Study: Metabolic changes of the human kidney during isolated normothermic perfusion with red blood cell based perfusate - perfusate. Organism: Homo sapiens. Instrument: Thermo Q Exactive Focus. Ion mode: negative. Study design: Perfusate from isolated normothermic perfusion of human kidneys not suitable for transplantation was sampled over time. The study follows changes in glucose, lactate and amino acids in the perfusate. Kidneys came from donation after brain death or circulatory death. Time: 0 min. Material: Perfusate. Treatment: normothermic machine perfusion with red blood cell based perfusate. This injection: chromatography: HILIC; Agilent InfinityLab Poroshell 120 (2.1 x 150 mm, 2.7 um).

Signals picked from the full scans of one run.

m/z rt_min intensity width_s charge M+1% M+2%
257.939 21.36 3.4e4 139 - - -
96.977 21.42 1.4e5 4 - - -
140.986 21.45 4.9e4 63 - - -
316.889 21.47 6.7e4 161 - - -
76.970 21.47 1.3e5 2 - - -
125.900 21.51 3.5e4 11 - - -
76.970 21.53 1.4e5 23 - - -
96.977 21.54 1.3e5 2 - - -
125.900 21.56 3.5e4 4 - - -
176.895 21.56 3.3e4 113 - - -
118.927 21.61 1.0e5 182 - - -
96.977 21.61 1.4e5 9 - - -
125.900 21.66 3.6e4 12 - - -
96.977 21.73 1.2e5 2 - - -
114.934 21.76 1.5e5 191 - - -
96.977 21.77 1.3e5 6 - - -
171.831 21.80 3.4e4 111 - - -
130.087 21.83 7.5e4 217 - - -
96.977 21.86 1.3e5 7 - - -
125.900 21.88 3.5e4 6 - - -
198.954 21.89 5.2e4 140 - - -
169.834 21.91 6.4e4 108 - - -
76.970 22.00 1.4e5 11 - - -
336.898 22.02 4.3e4 159 - - -
322.055 22.02 1.4e5 161 - - -
404.014 22.02 1.0e5 139 1 24 -
167.836 22.03 5.3e4 114 - - -
206.163 22.04 3.3e4 124 - - -
96.977 22.04 1.3e5 7 - - -
125.900 22.05 3.6e4 13 - - -
174.956 22.08 4.4e4 4 - - -
174.955 22.12 3.4e4 16 - - -
176.983 22.13 8.5e4 254 - - -
468.029 22.13 4.5e4 150 - - -
111.020 22.15 9.6e4 188 - - -
118.933 22.17 3.4e4 156 - - -
96.977 22.19 1.3e5 7 - - -
76.970 22.22 1.3e5 58 - - -
205.159 22.23 1.7e5 175 - - -
125.900 22.23 3.1e4 3 - - -
134.973 22.24 7.4e4 155 - - -
339.199 22.24 4.4e4 129 - - -
214.071 22.25 2.1e5 214 - - -
258.921 22.29 3.3e4 107 - - -
96.977 22.36 1.2e5 3 - - -
196.853 22.37 5.0e4 101 - - -
125.900 22.37 3.3e4 12 - - -
123.988 22.45 9.6e4 158 - - -
125.900 22.48 3.2e4 4 - - -
96.977 22.48 1.1e5 6 - - -
123.022 22.49 3.1e4 43 - - -
125.900 22.52 3.4e4 3 - - -
96.977 22.53 1.1e5 6 - - -
178.963 22.53 3.1e4 136 - - -
257.239 22.54 3.9e4 120 - - -
293.175 22.55 3.3e4 165 - - -
132.900 22.56 9.3e4 104 - - -
161.072 22.57 3.4e4 332 - - -
160.954 22.60 7.0e4 129 - - -
163.008 22.60 3.0e4 142 - - -
324.051 22.62 6.2e4 156 - - -
284.267 22.62 2.4e5 125 - - -
148.096 22.62 8.3e4 135 - - -
187.051 22.62 5.2e4 165 - - -
248.080 22.62 3.4e4 44 - - -
125.900 22.62 3.1e4 8 - - -
116.010 22.63 4.6e4 125 - - -
96.977 22.66 1.1e5 23 - - -
276.931 22.68 9.5e4 132 - - -
311.168 22.72 7.2e4 150 - - -
83.033 22.73 1.1e5 152 - - -
84.009 22.74 1.0e5 177 - - -
161.108 22.74 8.8e4 138 - - -
270.088 22.74 8.3e4 155 - - -
218.852 22.74 6.2e4 74 - - -
137.072 22.74 5.0e4 124 - - -
129.092 22.75 6.9e4 268 - - -
241.217 22.76 1.2e5 136 - - -
253.217 22.76 1.1e5 123 - - -
131.061 22.77 4.0e4 120 - - -
282.252 22.77 3.2e4 103 - - -
96.986 22.78 7.2e4 142 - - -
151.051 22.80 1.4e5 154 - - -
180.078 22.82 4.4e4 110 - - -
248.973 22.83 2.7e5 169 - - -
215.138 22.83 4.1e4 151 - - -
201.122 22.84 6.2e4 163 - - -
137.892 22.84 4.4e4 94 - - -
158.956 22.84 7.4e4 121 - - -
209.129 22.86 4.0e4 80 - - -
223.872 22.87 4.2e4 74 - - -
394.867 22.87 4.0e4 69 - - -
192.077 22.88 3.8e4 114 - - -
325.184 22.88 7.0e4 146 - - -
214.047 22.88 5.1e4 125 - - -
214.859 22.89 1.0e5 84 - - -
217.854 22.90 2.3e5 80 - - -
81.046 22.90 1.1e5 108 - - -
115.921 22.90 3.9e4 92 - - -
187.107 22.90 1.9e5 176 - - -
